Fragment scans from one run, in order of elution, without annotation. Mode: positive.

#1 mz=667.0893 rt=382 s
mz,intensity
477.982,3
540.000,14
558.004,3
622.032,100
623.037,11

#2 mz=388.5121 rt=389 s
mz,intensity
207.026,42
223.064,48
225.041,100
226.040,48
227.038,18
281.057,20
283.048,20
299.058,41
300.063,30
301.062,19

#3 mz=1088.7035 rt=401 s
mz,intensity
207.099,15
261.030,17
535.393,16
538.489,32
546.222,15
665.629,15
666.638,100
667.634,34
668.657,23
810.215,17

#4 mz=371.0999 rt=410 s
mz,intensity
208.222,10
213.114,11
240.136,9
266.999,100
269.949,10
285.014,28
300.001,16
353.186,10
355.950,16
356.087,12

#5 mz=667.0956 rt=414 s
mz,intensity
331.942,5
441.982,4
452.026,4
484.092,4
519.959,4
522.951,4
540.011,12
602.019,4
622.027,100
623.024,11

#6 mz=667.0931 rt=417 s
mz,intensity
229.925,9
299.014,9
392.852,9
539.963,8
558.001,10
621.980,31
622.035,100
622.986,13
624.036,9
641.044,12

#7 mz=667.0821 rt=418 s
mz,intensity
186.956,9
248.911,10
369.305,9
477.989,9
540.009,14
622.032,100
623.012,15
623.055,11
648.530,8
663.459,9

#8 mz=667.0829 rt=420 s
mz,intensity
415.976,7
457.982,8
477.975,6
520.023,6
540.002,14
558.014,7
622.025,100
622.091,30
623.004,15
623.117,7

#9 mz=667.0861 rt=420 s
mz,intensity
316.153,6
477.980,10
519.211,6
540.003,9
540.031,7
620.065,8
622.028,100
623.024,14
623.054,14
623.097,6

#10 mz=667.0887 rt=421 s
mz,intensity
133.124,6
177.047,5
210.161,5
387.165,4
410.311,4
477.990,4
540.020,11
558.000,5
622.037,100
623.030,16

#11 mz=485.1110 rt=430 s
mz,intensity
167.068,12
223.061,11
225.045,11
225.121,10
227.041,13
284.018,10
299.058,15
357.070,18
483.429,10
485.115,100

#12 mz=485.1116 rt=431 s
mz,intensity
210.042,11
223.045,9
224.058,10
225.061,22
244.096,10
282.055,13
283.052,14
300.057,9
301.048,10
485.108,100

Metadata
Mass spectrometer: maXis
Method: UPLC C18 reversed phase, maXis Q-TOF, ESI positive
Run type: blank
Project: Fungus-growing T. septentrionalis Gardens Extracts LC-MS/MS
